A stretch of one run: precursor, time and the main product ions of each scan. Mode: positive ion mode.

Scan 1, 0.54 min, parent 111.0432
78.9964; 7
82.0120; 9
82.0348; 7
111.0437; 100

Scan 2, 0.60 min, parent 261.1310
80.9733; 7
86.0608; 7
86.0952; 7
99.0426; 8
102.0559; 8
111.0813; 7
126.0425; 8
130.0595; 7
138.0119; 7
139.1129; 6
143.1062; 21
145.0453; 7
146.0896; 10
148.0820; 12
161.0992; 10
173.0152; 7
183.1013; 16
187.0251; 11
197.1279; 7
201.0582; 8
208.9906; 7
210.9912; 9
215.0512; 10
227.0652; 8
236.0199; 11
245.1505; 10
246.1512; 8
261.1300; 100

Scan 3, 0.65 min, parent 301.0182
102.0859; 4
118.0608; 5
119.0566; 5
125.0557; 6
128.1151; 5
146.0752; 5
149.0594; 4
157.0824; 5
159.0732; 4
185.0783; 15
186.0888; 52
187.0909; 9
204.0320; 9
206.0334; 4
218.9910; 4
221.0583; 100
222.0667; 11
223.0505; 17
232.0780; 6
233.0721; 5
237.0683; 4
243.0860; 4
261.0070; 4
268.1158; 5
281.1058; 4
283.1501; 4
299.1460; 8
301.0160; 29

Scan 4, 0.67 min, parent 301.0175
123.1157; 4
137.0228; 4
148.0164; 4
155.0101; 4
160.0705; 4
164.0426; 4
169.0667; 5
180.0562; 5
185.0829; 23
186.0900; 33
198.9855; 6
203.0603; 3
204.0361; 12
207.0623; 5
219.0399; 6
221.0582; 100
222.0611; 20
223.0570; 27
230.0919; 6
235.0646; 3
257.1575; 4
268.1312; 4
269.0608; 3
282.1142; 6
286.0031; 4
299.1112; 3
299.1506; 5
301.0164; 16

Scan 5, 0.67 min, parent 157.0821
83.0855; 6
85.0547; 9
94.0371; 6
97.0650; 8
110.0576; 6
110.0719; 7
112.1077; 5
113.0589; 5
114.0551; 9
125.0211; 7
129.0223; 5
139.0374; 16
139.0637; 5
139.0797; 12
140.1037; 5
141.0589; 12
153.0317; 10
157.0839; 100

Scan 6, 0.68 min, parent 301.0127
113.0936; 6
123.1220; 6
138.0493; 7
157.0803; 8
160.1304; 7
169.0672; 8
180.0353; 6
185.0820; 14
186.0902; 60
186.9702; 5
187.0912; 5
204.0242; 12
206.0333; 8
207.1089; 6
219.0455; 12
220.0487; 6
221.0580; 100
222.0240; 8
222.0630; 13
222.0927; 6
223.0573; 16
253.0964; 7
256.0692; 6
284.0686; 7
299.0938; 7
299.1248; 7
299.1522; 6
301.0158; 22

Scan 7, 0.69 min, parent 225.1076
85.0281; 7
97.0693; 7
111.0525; 6
115.0761; 8
120.0100; 8
121.0667; 5
127.1087; 8
128.0329; 9
133.0513; 7
147.0905; 8
149.0968; 12
150.0550; 6
152.0595; 16
164.1246; 8
165.0565; 6
166.0515; 7
167.0662; 7
169.0164; 8
181.1438; 19
187.0971; 8
189.1324; 5
191.1040; 6
197.0915; 8
206.0784; 14
225.1101; 100

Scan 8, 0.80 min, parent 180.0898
110.0973; 6
118.0466; 8
118.0670; 6
123.0451; 9
126.0432; 9
133.0615; 4
134.0959; 9
139.0379; 8
139.9625; 6
145.0543; 9
147.0377; 6
150.0524; 10
151.0707; 11
154.0251; 7
161.0778; 4
162.0577; 10
162.0811; 31
163.0752; 6
170.0732; 10
171.0833; 100
173.0450; 5
175.0289; 4
180.0891; 19

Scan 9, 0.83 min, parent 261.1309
86.0957; 3
125.0955; 2
137.0618; 3
137.1092; 3
143.1077; 9
151.0694; 2
153.0465; 3
154.0627; 2
157.9734; 3
159.0498; 3
162.0804; 8
163.0741; 2
167.0553; 3
167.0826; 3
171.0817; 18
172.0868; 2
180.0944; 19
187.0366; 2
195.0515; 3
198.0973; 3
199.0665; 4
201.1053; 2
211.0581; 3
216.0379; 2
217.0666; 5
242.1268; 3
243.1335; 3
261.1311; 100

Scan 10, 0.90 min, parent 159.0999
81.0677; 15
95.0175; 6
97.0639; 52
99.0790; 7
127.0528; 6
129.9679; 5
136.0191; 18
139.0506; 5
141.0491; 7
141.0893; 100
145.0302; 8
146.9591; 4
149.0618; 7

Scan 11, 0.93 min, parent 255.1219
89.0604; 13
113.9577; 5
121.0626; 4
131.0633; 5
133.0838; 12
150.0959; 4
158.9904; 6
165.0782; 5
167.0689; 4
169.0287; 6
169.9668; 9
175.0721; 6
177.1229; 10
179.1025; 6
189.0594; 7
195.1169; 5
209.1029; 6
216.9807; 5
223.0571; 6
235.1089; 7
236.1039; 8
237.1307; 5
239.1497; 100
240.1561; 5
241.1099; 7
253.2030; 5

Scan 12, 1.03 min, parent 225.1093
93.0767; 12
113.0603; 11
133.0722; 8
135.0806; 8
137.0239; 6
138.0917; 5
147.0834; 5
151.0765; 8
151.1114; 7
155.9966; 7
160.9781; 6
160.9971; 7
165.0929; 7
167.0596; 6
169.0508; 8
178.0930; 6
179.0795; 8
192.0333; 9
199.0882; 10
206.0512; 8
207.0225; 7
207.0658; 7
207.1302; 5
208.0311; 5
209.0656; 5
209.1282; 10
223.0878; 5
225.1125; 100

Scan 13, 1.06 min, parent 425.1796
113.0590; 6
148.0379; 8
153.0511; 8
154.0907; 6
181.0846; 10
181.0989; 10
183.0935; 7
197.1157; 7
225.0394; 7
225.1055; 17
227.0626; 7
227.0989; 6
233.0441; 6
239.1315; 9
255.0829; 5
260.0965; 7
265.1045; 16
265.1400; 11
267.1161; 10
267.1573; 6
269.0374; 6
269.1279; 8
275.1667; 6
276.1081; 12
344.0156; 8
406.9452; 8
418.0547; 8
425.1818; 100

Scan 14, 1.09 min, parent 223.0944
110.0409; 4
129.1031; 3
133.0959; 4
145.0669; 3
148.0627; 6
149.0976; 3
151.0772; 4
163.0350; 5
163.1120; 4
165.0871; 4
169.0225; 3
169.0744; 5
185.0811; 4
188.0788; 9
189.0947; 6
197.0496; 4
201.1144; 4
205.0828; 3
206.0459; 5
211.1135; 7
223.0956; 100

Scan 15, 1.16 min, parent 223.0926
119.0995; 4
127.0798; 4
143.1052; 4
147.1270; 3
151.0393; 2
156.9548; 2
204.1061; 2
205.0872; 3
208.9972; 4
213.0756; 3
213.1121; 4
223.0934; 100

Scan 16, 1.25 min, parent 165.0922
85.0590; 6
93.0674; 7
102.9725; 7
107.0840; 6
109.0618; 15
109.0994; 9
119.9664; 10
120.0796; 7
123.0797; 100
124.0874; 6
137.0150; 7
137.0883; 7
142.0382; 9
147.0771; 8
151.0333; 9
154.0612; 5
165.0907; 55

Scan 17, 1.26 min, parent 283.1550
89.0637; 38
97.0827; 42
102.0557; 42
105.0295; 91
116.9447; 34
121.1069; 34
123.0831; 45
148.0450; 45
149.0572; 47
158.0988; 42
160.9725; 53
167.1077; 57
169.9901; 53
174.9924; 32
181.0933; 64
209.0406; 53
211.0805; 40
221.1009; 47
221.1471; 43
235.0464; 59
238.0732; 36
239.0533; 53
255.0312; 47
261.0627; 42
264.1454; 59
266.1498; 40
267.0978; 55
281.1335; 100

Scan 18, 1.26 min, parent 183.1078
81.0243; 8
95.0867; 8
99.0421; 22
109.1001; 25
113.9616; 16
123.0827; 75
125.0605; 31
133.0270; 23
137.0580; 20
137.0935; 20
139.0861; 11
140.0513; 9
147.0788; 15
155.0064; 13
155.0208; 13
155.0726; 18
155.1080; 14
157.1096; 9
159.0530; 9
159.9693; 9
162.0977; 9
164.1096; 12
165.0246; 8
165.0471; 10
165.0909; 100
166.0897; 11
167.1066; 18
168.0372; 13

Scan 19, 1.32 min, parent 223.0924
80.9929; 1
93.0644; 1
95.0855; 1
105.0664; 1
118.9190; 1
136.9221; 1
137.0492; 2
145.0497; 1
149.0938; 1
153.0931; 1
162.0820; 1
164.1121; 1
169.0518; 1
175.0681; 1
177.0802; 1
180.0343; 2
181.9436; 1
195.0662; 2
198.0499; 1
200.9707; 1
205.0829; 1
207.0977; 2
207.1360; 1
207.2072; 1
213.0465; 1
223.0927; 100

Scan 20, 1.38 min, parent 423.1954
111.0430; 3
137.0926; 3
139.0475; 4
177.0405; 4
179.0349; 4
181.0658; 4
183.1003; 3
187.0660; 4
188.0768; 5
199.0312; 2
218.1301; 3
221.0273; 3
221.0841; 4
223.0922; 100
224.0942; 12
225.0738; 3
225.1127; 44
226.1070; 4
227.1036; 5
227.1282; 3
239.0876; 3
255.1196; 3
271.0863; 3
291.0876; 10
331.1317; 3
359.0744; 3
385.1866; 3
386.1630; 3

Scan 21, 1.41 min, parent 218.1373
85.0640; 7
99.0426; 10
123.0819; 6
125.0579; 7
126.0646; 6
127.0760; 5
133.0488; 6
136.9351; 6
137.0949; 6
140.0524; 4
144.0801; 11
151.0015; 4
155.1072; 25
162.0861; 8
165.0077; 6
165.0906; 5
167.1135; 5
168.0424; 7
171.0305; 5
176.0671; 8
181.0532; 5
183.1015; 100
188.0711; 7
199.1144; 5
200.0305; 8
200.1019; 7
201.0691; 10
201.1078; 13

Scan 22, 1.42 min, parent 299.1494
83.0476; 5
101.0543; 5
101.0724; 8
114.0813; 5
118.0536; 9
131.0877; 7
133.0894; 23
150.0609; 6
167.0637; 6
168.1130; 5
176.0542; 6
177.1118; 5
195.0963; 6
223.0239; 6
227.0753; 7
229.1143; 5
231.0909; 6
239.1273; 6
243.0873; 10
251.1281; 5
253.2588; 6
264.1472; 5
271.0403; 6
276.0594; 5
280.1199; 5
281.1309; 6
283.1755; 100
297.1384; 10

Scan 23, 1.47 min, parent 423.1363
139.0374; 20
140.0442; 8
143.0441; 9
147.0364; 5
153.0208; 4
165.0901; 4
205.0707; 3
212.1264; 4
214.0990; 4
223.0948; 100
223.1840; 4
224.0677; 4
224.0945; 16
225.1191; 7
229.1230; 5
235.0804; 5
237.1200; 3
239.1028; 7
249.0533; 4
253.1765; 4
265.1424; 3
269.0421; 4
291.0864; 7
304.1281; 4
307.1049; 4
331.0312; 3
379.1260; 7
423.1349; 5

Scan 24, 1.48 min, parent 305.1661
113.0593; 15
122.0358; 28
133.0844; 12
135.0791; 11
137.0589; 100
138.0627; 28
145.0499; 9
147.0106; 12
153.0923; 10
166.0552; 12
175.0378; 9
189.0501; 11
193.0816; 12
197.0439; 12
202.9579; 11
206.0479; 13
210.0841; 18
215.0743; 9
223.1066; 14
234.0905; 13
251.1618; 13
256.1320; 9
261.0973; 9
268.0696; 15
268.9348; 11
285.0731; 13
287.1538; 12
300.9917; 14

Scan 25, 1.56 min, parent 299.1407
98.1058; 5
133.0833; 21
135.0581; 8
157.0985; 8
161.0966; 7
163.1116; 7
169.0484; 9
170.0508; 9
175.1238; 5
177.1139; 14
199.1102; 8
201.0388; 7
202.0509; 5
205.8010; 5
218.0479; 6
221.0545; 6
221.0823; 6
226.0968; 11
230.0510; 7
239.0809; 8
239.1215; 8
251.9142; 6
258.1028; 8
258.1614; 6
283.1736; 100
284.1848; 5
297.1390; 6
297.1684; 6

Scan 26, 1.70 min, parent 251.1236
85.0651; 6
97.1002; 6
107.0837; 9
127.0366; 9
131.0760; 5
151.0363; 6
165.0896; 7
173.0833; 5
192.0766; 9
209.1180; 5
215.1203; 5
217.0085; 7
232.0486; 7
241.7274; 10
242.0819; 17
249.0845; 9
251.1258; 100

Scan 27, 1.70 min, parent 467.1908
85.0293; 6
142.9470; 7
162.0682; 8
174.0625; 6
178.0878; 8
197.0807; 8
225.1064; 8
247.1044; 6
247.1428; 7
258.0858; 7
261.0951; 5
263.0914; 11
265.1170; 8
265.1586; 7
283.1478; 9
284.0475; 7
289.0857; 6
297.1344; 7
305.0648; 8
313.0809; 5
337.0704; 6
363.0159; 6
408.2426; 6
427.6877; 10
430.9954; 7
434.1985; 9
465.1314; 14
467.1888; 100

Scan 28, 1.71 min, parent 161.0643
88.0370; 8
91.0545; 6
92.0253; 9
98.0702; 7
100.1085; 8
112.0360; 10
124.0459; 7
125.0632; 7
132.0835; 8
143.0709; 5
143.1043; 5
145.0499; 6
148.0568; 9
161.0636; 100

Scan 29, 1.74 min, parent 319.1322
89.0578; 6
93.0760; 13
102.9584; 6
128.9827; 6
138.0637; 7
144.0669; 7
164.9856; 7
175.1196; 8
181.0873; 13
182.0542; 17
185.0776; 8
187.0137; 6
200.1024; 12
202.0473; 7
203.0632; 6
213.1354; 7
222.0857; 7
230.0776; 7
245.0659; 6
251.0883; 6
251.1220; 8
281.1022; 18
281.8723; 8
301.0174; 12
317.1326; 12
317.1614; 7
317.2215; 11
319.1354; 100

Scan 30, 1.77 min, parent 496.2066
153.0497; 10
170.0574; 9
185.0777; 100
186.0805; 23
209.0779; 13
221.0824; 13
242.1424; 12
251.1234; 20
252.0930; 8
253.0947; 9
255.1292; 8
263.0877; 11
268.0879; 15
281.1044; 9
283.0797; 16
284.1550; 8
299.1447; 17
307.0663; 9
309.1279; 27
311.1227; 8
340.0876; 11
368.1401; 10
390.1732; 10
428.5235; 9
431.1358; 11
433.2716; 8
471.1032; 9
479.2202; 9

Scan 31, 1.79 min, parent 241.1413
84.0433; 10
85.0275; 6
95.0853; 20
97.0639; 6
99.0430; 8
125.1007; 9
133.1053; 6
135.0403; 7
141.0555; 8
149.0853; 7
149.9932; 8
153.0861; 8
167.0635; 6
167.9817; 8
177.0859; 8
183.1033; 13
193.1200; 8
199.0568; 7
200.0793; 7
202.9602; 6
207.1280; 8
217.0356; 10
222.0838; 14
224.1081; 10
230.0632; 15
230.0836; 12
239.1292; 10
241.1403; 100

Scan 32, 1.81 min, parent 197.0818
95.0416; 7
123.1149; 6
125.0644; 17
126.0630; 6
139.0753; 11
141.0451; 7
141.1393; 5
149.0598; 6
150.0599; 7
151.0383; 92
152.0101; 6
152.0458; 11
154.9277; 7
155.1057; 5
157.0360; 8
174.0494; 8
177.0380; 6
179.0722; 23
181.0826; 21
182.0569; 5
186.0620; 9
194.9556; 5
197.0787; 100

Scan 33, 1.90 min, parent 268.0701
135.0824; 26
137.0962; 31
147.1001; 28
149.0622; 36
151.0367; 34
167.1065; 34
169.0229; 32
169.0901; 31
173.0982; 34
189.0589; 30
194.0592; 44
196.0400; 34
196.9960; 28
197.1176; 51
199.0723; 32
202.0578; 27
209.1146; 42
213.0242; 27
221.0153; 27
223.1089; 35
231.1008; 41
231.1387; 30
232.0551; 32
249.1253; 65
249.1478; 59
251.1084; 31
257.0412; 28
268.0723; 100

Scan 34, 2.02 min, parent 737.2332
184.0377; 3
185.0136; 4
185.0780; 20
186.0834; 4
193.0457; 4
227.0931; 5
259.0624; 7
261.1942; 4
268.0312; 4
268.0631; 4
277.0758; 3
333.0424; 4
343.0935; 3
351.1005; 8
385.0767; 5
399.0652; 3
403.0851; 4
446.1378; 3
453.1208; 3
467.2598; 3
498.1483; 100
498.6515; 45
499.1530; 23
500.6511; 4
501.1626; 13
517.1227; 19
535.1419; 4
737.2410; 6

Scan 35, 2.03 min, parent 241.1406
86.0949; 5
109.0292; 4
111.0465; 5
122.0652; 6
124.0832; 6
130.0764; 4
132.1035; 5
153.0882; 5
177.0869; 4
177.1319; 4
179.0993; 6
180.1323; 6
194.0869; 6
197.1027; 5
205.1073; 5
206.0241; 6
207.1406; 5
210.1291; 4
220.0497; 7
221.0788; 4
223.0928; 6
223.1342; 11
225.1460; 4
241.1386; 100

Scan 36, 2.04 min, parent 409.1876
121.0622; 5
139.0498; 7
165.1143; 5
174.1096; 5
180.0397; 6
181.0828; 5
182.0675; 5
183.0636; 6
185.0807; 7
189.1284; 5
201.0155; 7
207.1361; 7
225.0317; 5
225.1071; 5
241.1404; 13
251.1245; 10
252.0929; 6
259.1718; 7
263.0031; 6
298.0999; 6
307.0527; 7
321.0445; 6
327.1347; 5
339.0437; 7
365.1595; 6
406.6584; 5
407.1882; 9
409.1828; 100

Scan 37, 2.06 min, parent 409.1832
167.0259; 4
167.0619; 4
173.1312; 4
189.0432; 4
209.0492; 4
209.0786; 10
223.0945; 7
241.1494; 5
251.1229; 3
253.1078; 3
257.1428; 5
265.1072; 4
271.7242; 4
277.1557; 4
279.0819; 3
280.1344; 3
282.1249; 6
294.0699; 4
313.1232; 4
349.1500; 4
363.3081; 4
365.1447; 11
379.1940; 5
386.7150; 3
391.2063; 6
393.1724; 4
407.2033; 6
409.1853; 100

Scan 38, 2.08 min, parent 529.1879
141.0912; 4
155.0653; 5
166.0943; 4
185.0578; 4
186.1065; 4
224.0796; 4
227.0850; 5
240.1075; 6
251.1218; 13
257.1548; 4
269.1239; 4
271.0262; 8
274.0213; 4
274.1096; 4
281.1339; 9
284.1620; 5
294.1082; 5
299.1756; 4
309.1360; 9
317.0146; 5
317.0793; 12
328.0534; 5
342.1630; 6
390.2100; 4
397.1699; 4
430.1470; 6
443.1774; 6
529.1892; 100

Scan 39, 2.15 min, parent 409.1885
120.9762; 2
135.0692; 2
145.0868; 2
165.0939; 2
181.1132; 3
193.0855; 2
204.0407; 2
209.0788; 3
210.0865; 2
211.0354; 2
213.0581; 3
217.0851; 3
221.0799; 2
223.0928; 4
225.1105; 3
238.0865; 3
257.0851; 2
304.0839; 3
314.1402; 2
332.1452; 4
347.1152; 2
357.1647; 2
375.0675; 3
391.1957; 13
392.2067; 3
407.0671; 2
407.1847; 18
409.1849; 100

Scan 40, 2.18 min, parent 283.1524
97.0974; 2
134.0972; 3
137.0186; 2
137.0608; 3
139.0489; 4
147.0147; 3
156.1065; 3
173.1331; 3
177.1362; 3
191.0763; 3
191.1050; 3
194.1549; 2
199.1348; 4
201.1146; 3
205.1266; 3
207.1005; 3
209.1195; 3
225.1091; 3
239.1774; 3
250.1050; 3
256.1624; 3
261.0217; 3
262.1675; 2
263.0907; 2
265.1427; 24
266.1348; 5
281.1335; 14
283.1508; 100

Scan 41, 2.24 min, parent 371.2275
87.0419; 7
89.0594; 75
95.0533; 4
107.0819; 4
110.0783; 5
111.0732; 3
133.0844; 100
135.0897; 4
137.0502; 3
147.0784; 4
165.0957; 3
171.0951; 4
177.1115; 71
187.1165; 4
213.0388; 4
213.1190; 7
221.1342; 5
239.1469; 6
265.1735; 7
283.1721; 5
327.1769; 7
330.1388; 3
347.2043; 5
351.0795; 4
358.0115; 4
369.1289; 6
369.1932; 12
371.2296; 86

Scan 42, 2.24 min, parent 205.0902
93.0695; 7
107.0838; 11
123.0836; 7
126.0260; 8
133.0972; 6
139.0490; 10
140.0477; 7
141.0924; 8
145.0156; 7
145.0751; 9
146.0685; 12
148.0568; 8
149.0910; 7
150.0600; 7
152.0555; 10
158.9913; 6
159.0661; 6
159.1173; 6
161.0619; 11
161.1273; 7
163.0493; 7
174.0729; 9
178.0000; 6
181.0155; 7
183.0774; 6
187.1038; 8
188.0710; 10
205.0872; 100

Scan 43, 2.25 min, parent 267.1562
81.0709; 3
95.0877; 4
101.0520; 8
120.0822; 2
155.0109; 3
161.0964; 2
167.0744; 2
167.1037; 4
174.0591; 3
190.1271; 3
191.0627; 2
191.1088; 5
193.0888; 5
198.0790; 3
207.0009; 2
209.1125; 2
211.0982; 4
213.1278; 3
220.0577; 2
223.0943; 3
225.9842; 4
231.1069; 2
232.1444; 3
249.1057; 7
249.1558; 3
251.1793; 3
255.0370; 3
267.1542; 100

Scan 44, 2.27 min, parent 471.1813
140.0441; 7
147.0854; 6
149.0749; 7
151.0389; 10
153.0220; 4
153.0795; 5
181.0458; 4
197.0437; 5
207.0417; 5
215.0564; 4
223.0592; 6
226.0797; 4
231.0089; 4
234.0872; 12
239.1213; 4
259.0792; 4
259.1383; 5
265.1301; 5
283.1382; 4
283.1739; 5
304.0835; 4
311.1068; 4
318.0602; 5
345.1489; 5
441.2021; 4
452.3198; 6
469.2000; 21
471.1816; 100

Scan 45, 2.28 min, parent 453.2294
114.1029; 6
125.0436; 5
131.0885; 6
209.0830; 5
210.1250; 9
219.1238; 4
226.0798; 5
233.1535; 5
244.1091; 5
255.1172; 5
256.0233; 5
265.1052; 4
267.1198; 6
267.1590; 8
274.7355; 6
282.0863; 4
299.1008; 6
301.0792; 4
307.0871; 4
319.1510; 5
363.1052; 5
371.1079; 4
377.1195; 4
418.7221; 4
435.2220; 19
437.2221; 6
451.2150; 5
453.2303; 100

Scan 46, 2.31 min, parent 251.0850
99.0795; 81
101.0666; 86
105.0753; 86
110.0781; 92
115.0406; 70
115.0748; 100
121.0608; 68
125.0624; 92
129.0719; 84
158.9953; 59
168.0741; 57
172.0996; 68
179.0674; 59
189.0876; 51
189.1277; 54
192.1036; 59
194.0354; 49
199.1160; 68
208.1002; 54
215.1202; 43
216.0648; 43
217.0856; 70
231.1276; 59
232.1242; 78
234.0602; 65
235.1362; 59
241.1073; 92

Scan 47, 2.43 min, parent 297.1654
107.0475; 3
111.0433; 4
112.0321; 3
113.0615; 3
131.0439; 5
133.0633; 11
148.1258; 3
151.0856; 4
160.0825; 3
169.0500; 4
171.0801; 4
184.0051; 9
190.1008; 3
191.1062; 4
198.0100; 3
211.0716; 4
233.1407; 4
237.0926; 11
249.0714; 4
251.0828; 5
253.1526; 3
259.0808; 3
278.1177; 3
279.1386; 17
281.1456; 4
290.2085; 4
295.1457; 10
297.1663; 100

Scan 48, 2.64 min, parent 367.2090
82.0346; 6
85.0291; 4
97.0995; 4
111.0801; 4
117.0614; 5
119.0765; 6
131.0891; 7
137.0188; 5
146.0781; 4
147.0829; 4
151.0680; 5
165.0878; 5
186.0198; 4
212.0977; 6
215.0705; 5
231.1435; 8
233.1171; 6
251.0892; 6
253.1463; 4
258.0867; 4
259.1323; 6
303.0467; 4
349.1622; 5
349.2252; 5
351.1874; 6
365.1600; 11
365.1968; 16
367.2099; 100

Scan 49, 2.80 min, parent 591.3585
87.0425; 14
89.0599; 88
133.0845; 81
137.0253; 6
175.0932; 10
177.1115; 26
178.1146; 12
221.1403; 13
265.1641; 14
266.1667; 7
267.1288; 6
267.1504; 9
293.1366; 7
309.1629; 11
313.1744; 6
325.1942; 12
331.1215; 7
343.1630; 9
349.1595; 9
349.2021; 6
351.1791; 10
353.2162; 12
464.6904; 7
501.3112; 6
543.2061; 6
575.9686; 7
589.2057; 6
591.3615; 100

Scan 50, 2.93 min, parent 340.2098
80.0536; 28
87.0449; 4
89.0593; 100
90.0608; 8
93.0687; 6
102.0687; 43
112.0741; 4
124.0790; 8
133.0845; 79
133.1597; 4
134.0872; 8
144.0837; 5
146.0951; 9
151.0778; 5
153.0892; 5
155.0990; 33
162.0694; 10
168.1051; 8
177.1121; 26
178.1130; 10
199.1291; 22
221.1372; 14
226.1290; 4
243.1468; 7
283.1781; 7
305.1917; 5
334.8232; 5
338.1631; 8

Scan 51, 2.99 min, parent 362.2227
80.0532; 14
87.0424; 6
89.0588; 93
102.0672; 27
111.0750; 10
124.0797; 18
131.0647; 2
133.0855; 100
134.0877; 4
146.0939; 11
153.0934; 2
155.0994; 41
161.0578; 2
168.1060; 9
177.1117; 51
199.1291; 11
203.1301; 2
209.0786; 2
221.1389; 17
243.1587; 3
249.0731; 2
265.1633; 3
325.1569; 3
327.2113; 3
347.1880; 3
355.1343; 2
360.1970; 3
362.2229; 6
